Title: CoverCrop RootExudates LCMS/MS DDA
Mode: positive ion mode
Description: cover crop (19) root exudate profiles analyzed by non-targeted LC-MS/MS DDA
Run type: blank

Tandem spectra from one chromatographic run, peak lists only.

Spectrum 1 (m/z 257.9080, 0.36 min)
198.947 8
198.938 8
154.963 9
154.955 11
154.946 14
140.091 9
126.914 8
125.943 12
124.941 40
84.961 100

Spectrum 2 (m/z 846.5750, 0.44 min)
644.676 13
545.732 6
543.727 22
444.767 5
442.773 75
341.818 100
242.865 4
240.866 57
139.917 9
139.908 3

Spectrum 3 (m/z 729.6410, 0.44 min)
442.788 3
442.768 9
426.821 3
426.793 11
403.081 3
341.820 64
325.846 21
242.864 5
240.867 100
139.916 22

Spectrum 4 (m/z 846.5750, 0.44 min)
745.942 6
545.718 9
543.726 43
442.779 29
442.762 33
343.823 19
341.818 100
240.878 35
240.864 45
139.915 17

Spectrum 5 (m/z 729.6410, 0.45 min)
582.355 11
527.744 9
442.772 17
426.789 20
341.818 100
325.861 9
281.016 17
240.878 62
240.864 86
139.916 54

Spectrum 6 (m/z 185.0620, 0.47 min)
125.072 78
123.060 21
113.081 13
109.095 14
107.063 18
103.041 15
97.078 18
96.072 17
83.062 100
69.049 14

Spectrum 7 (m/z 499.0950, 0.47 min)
307.044 7
249.056 17
241.032 100
231.044 31
195.025 7
186.019 6
151.991 17
151.982 20
130.051 10
122.028 8

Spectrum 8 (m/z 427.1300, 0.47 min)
295.147 6
259.094 45
248.113 10
246.092 7
241.085 13
212.089 8
211.072 100
208.136 9
194.045 16
132.064 6

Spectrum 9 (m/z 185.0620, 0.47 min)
170.090 13
141.101 12
141.059 14
125.071 37
123.055 21
109.083 11
107.062 20
97.078 33
96.068 12
83.061 100

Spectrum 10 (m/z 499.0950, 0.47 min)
249.061 8
242.039 8
241.033 100
231.054 9
231.042 17
195.023 8
154.003 8
151.984 40
130.049 9
122.028 10

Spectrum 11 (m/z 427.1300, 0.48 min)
260.100 6
259.094 41
259.082 7
248.120 9
241.083 9
212.079 9
211.072 100
194.045 13
177.032 10
99.052 6

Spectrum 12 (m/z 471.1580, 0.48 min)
321.140 19
321.125 12
285.111 32
256.110 16
255.099 100
213.094 9
210.080 10
192.069 12
177.088 9
169.099 8

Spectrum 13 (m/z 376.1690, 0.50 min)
304.124 5
253.075 5
245.169 11
244.167 28
244.154 100
230.939 4
226.142 27
226.134 9
132.063 5
128.072 5

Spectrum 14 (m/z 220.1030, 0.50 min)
203.120 12
161.119 22
160.113 100
159.103 11
148.119 7
146.101 16
145.092 9
134.101 18
130.069 11
122.101 8

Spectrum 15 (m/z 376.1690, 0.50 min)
376.168 8
245.156 12
244.156 100
226.149 13
211.120 7
202.168 4
162.087 5
144.077 7
144.065 8
141.069 4

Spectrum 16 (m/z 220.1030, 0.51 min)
172.110 12
161.123 9
161.117 9
161.056 8
160.114 100
159.108 15
134.096 11
122.099 8
92.052 13
91.058 10

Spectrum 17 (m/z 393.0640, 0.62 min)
376.208 17
358.198 5
250.156 7
244.156 100
226.143 16
224.132 5
192.140 12
174.085 5
162.060 6
110.064 5

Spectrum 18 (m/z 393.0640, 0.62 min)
376.208 14
357.203 4
290.967 3
264.906 7
250.096 4
246.116 3
244.154 100
235.123 4
226.143 17
178.116 5

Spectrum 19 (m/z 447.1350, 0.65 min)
429.144 29
387.140 27
379.186 90
346.114 100
275.983 24
241.961 26
239.036 42
222.107 35
199.065 25
174.080 35

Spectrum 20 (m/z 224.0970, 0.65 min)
165.057 11
144.083 9
110.058 8
96.941 9
93.075 49
93.069 100
92.061 10
91.055 82
79.054 39
77.043 12

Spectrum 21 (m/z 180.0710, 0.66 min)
162.091 14
138.060 22
135.104 100
134.098 41
134.044 13
134.035 15
122.095 12
121.091 56
91.056 12
79.058 28

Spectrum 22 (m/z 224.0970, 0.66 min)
165.061 9
152.113 8
121.070 7
121.064 8
119.050 13
93.070 68
91.055 100
79.052 20
77.046 12
77.039 20

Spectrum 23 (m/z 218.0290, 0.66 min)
201.045 33
154.019 11
147.022 51
144.068 15
102.015 13
101.017 100
84.963 14
77.044 10
74.069 12
74.008 15

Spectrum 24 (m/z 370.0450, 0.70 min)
249.053 18
241.031 9
186.023 21
154.002 11
151.985 100
130.048 18
129.066 9
122.028 41
120.016 16
84.045 11

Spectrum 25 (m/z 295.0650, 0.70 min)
233.109 4
210.061 4
150.030 11
149.027 100
140.071 4
130.053 19
120.082 6
120.016 3
103.022 43
84.046 15

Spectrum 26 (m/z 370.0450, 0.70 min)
249.055 30
231.046 14
186.021 15
151.985 100
130.057 11
130.048 17
122.035 28
122.026 28
120.014 37
120.006 10

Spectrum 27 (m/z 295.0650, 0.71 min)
199.034 4
186.023 5
150.032 5
149.028 100
130.052 6
120.080 5
103.026 24
103.019 16
84.045 19
75.025 5

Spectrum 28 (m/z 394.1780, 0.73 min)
377.197 7
376.204 9
316.012 7
245.175 6
244.163 74
244.152 100
226.150 12
181.071 8
162.087 12
113.073 6

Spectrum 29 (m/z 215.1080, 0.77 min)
156.065 90
128.072 100
114.052 19
112.081 20
112.074 48
100.079 64
98.062 77
96.046 26
71.053 20
70.066 54

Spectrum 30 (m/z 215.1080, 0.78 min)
187.145 13
169.075 18
156.066 23
129.079 21
128.076 100
114.052 17
111.053 14
79.057 15
70.069 31
70.063 23

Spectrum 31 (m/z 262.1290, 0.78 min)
244.167 21
244.154 100
226.138 12
145.058 11
130.049 74
126.054 12
115.038 13
112.117 14
97.025 11
83.094 12

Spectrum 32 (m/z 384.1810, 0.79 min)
327.105 10
282.161 19
281.149 100
278.109 16
258.133 7
237.040 15
235.020 8
233.067 15
208.051 6
110.072 10

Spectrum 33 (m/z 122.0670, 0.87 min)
120.081 62
108.070 35
107.076 15
107.070 17
106.066 100
81.051 25
81.046 46
80.047 27
79.055 73
77.040 32

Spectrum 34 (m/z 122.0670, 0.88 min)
120.084 32
107.078 19
107.071 37
107.064 35
106.066 100
94.067 23
81.057 21
79.056 43
77.041 26
77.036 29

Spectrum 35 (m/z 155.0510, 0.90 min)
137.081 17
113.988 6
113.981 7
110.074 13
109.079 15
98.079 30
95.065 51
95.060 100
94.066 5
72.939 6

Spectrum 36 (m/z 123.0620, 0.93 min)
107.059 13
106.066 16
95.060 13
94.065 15
93.044 10
81.060 37
81.054 26
81.045 62
80.051 100
77.039 16

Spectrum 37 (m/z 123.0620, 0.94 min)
109.051 8
96.085 8
82.053 8
81.058 58
81.046 100
80.064 10
80.056 12
80.049 34
79.056 11
77.040 11

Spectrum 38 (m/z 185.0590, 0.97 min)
162.062 9
123.093 10
120.076 13
116.054 8
101.025 11
99.974 8
98.957 26
96.065 8
84.962 100
80.050 8

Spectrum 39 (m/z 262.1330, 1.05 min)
244.155 100
244.090 31
228.098 17
226.081 19
162.083 17
142.995 46
132.076 16
130.050 76
126.099 18
97.032 20

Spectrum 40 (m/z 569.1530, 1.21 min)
470.043 57
447.826 100
419.118 49
392.114 55
384.115 88
305.090 51
284.995 49
278.030 51
217.070 57
125.039 47

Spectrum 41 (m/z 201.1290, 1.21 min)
141.077 10
124.078 11
113.121 6
112.120 33
112.112 100
96.941 12
87.039 7
83.091 6
83.087 15
72.941 7

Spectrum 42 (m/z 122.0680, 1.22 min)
120.091 38
120.080 20
107.077 100
107.071 97
106.073 47
106.062 46
105.078 22
79.054 100
77.044 56
77.037 30

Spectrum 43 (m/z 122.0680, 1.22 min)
120.087 51
107.073 100
106.071 55
106.063 67
81.071 14
79.062 15
79.056 98
77.045 29
77.038 63
53.038 13

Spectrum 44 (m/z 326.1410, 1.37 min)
269.158 27
205.135 46
193.132 17
191.058 16
184.120 14
181.135 24
165.107 14
150.093 100
141.072 16
138.093 21

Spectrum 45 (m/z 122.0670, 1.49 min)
120.085 10
120.078 10
107.072 71
106.067 100
80.055 8
80.049 10
79.060 28
79.054 25
79.049 18
77.039 38

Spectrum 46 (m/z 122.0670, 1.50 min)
120.078 39
107.078 36
107.071 36
106.076 48
106.069 100
106.062 66
79.056 93
79.051 64
77.044 63
77.039 74

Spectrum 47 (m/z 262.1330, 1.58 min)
245.156 31
244.154 100
226.151 29
220.073 18
145.037 16
130.048 30
127.040 33
115.041 22
97.027 33
84.056 16

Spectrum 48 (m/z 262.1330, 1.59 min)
244.166 19
244.154 100
226.144 26
162.078 31
145.050 11
144.070 22
116.069 14
112.112 19
98.065 14
97.030 12

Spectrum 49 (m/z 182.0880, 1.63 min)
163.100 10
137.104 7
123.103 7
122.101 100
122.094 92
121.089 8
120.080 9
107.073 13
100.937 5
95.061 9

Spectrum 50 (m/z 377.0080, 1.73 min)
279.096 100
279.011 7
244.003 10
227.871 8
215.051 8
203.076 11
173.076 8
156.120 9
106.029 7
98.064 10

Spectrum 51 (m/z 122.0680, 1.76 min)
120.081 56
108.076 5
107.073 87
106.066 98
94.069 6
92.052 5
80.055 8
79.055 100
78.038 4
77.040 60

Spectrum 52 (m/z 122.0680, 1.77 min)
120.082 24
107.074 64
106.067 100
94.067 7
80.060 6
80.051 9
79.056 91
78.043 6
77.046 8
77.039 34

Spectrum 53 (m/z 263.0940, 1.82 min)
245.154 55
162.081 44
158.079 23
142.059 19
126.058 89
116.073 100
102.060 23
102.051 22
98.063 18
84.043 28

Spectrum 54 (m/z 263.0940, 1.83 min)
162.081 21
144.065 20
130.049 19
126.061 61
126.054 35
116.069 100
102.057 39
98.063 28
85.029 22
84.044 19

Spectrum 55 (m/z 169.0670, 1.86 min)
134.025 11
127.100 18
123.092 29
109.078 100
95.065 13
95.059 25
95.050 16
81.060 15
81.044 19
79.053 12

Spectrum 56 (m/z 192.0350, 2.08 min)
146.098 18
146.061 22
118.067 41
105.033 44
104.054 24
104.047 38
91.063 23
91.054 100
81.075 18
77.039 42

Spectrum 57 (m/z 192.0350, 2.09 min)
148.114 12
147.099 10
146.096 10
118.073 8
118.065 18
105.035 42
104.051 38
91.056 100
77.044 25
77.038 15

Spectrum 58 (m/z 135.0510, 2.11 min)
121.092 8
121.083 5
115.055 9
107.050 100
106.063 9
95.054 6
91.056 46
80.059 5
79.052 11
77.039 39

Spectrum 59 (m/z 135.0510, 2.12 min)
121.087 21
120.082 17
107.075 10
107.051 100
107.044 17
92.044 8
91.055 90
78.049 8
78.043 15
77.040 67

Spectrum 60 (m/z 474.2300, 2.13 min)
416.156 12
291.180 11
282.153 36
281.151 100
276.176 11
223.074 11
209.059 10
183.066 15
159.081 12
159.020 20
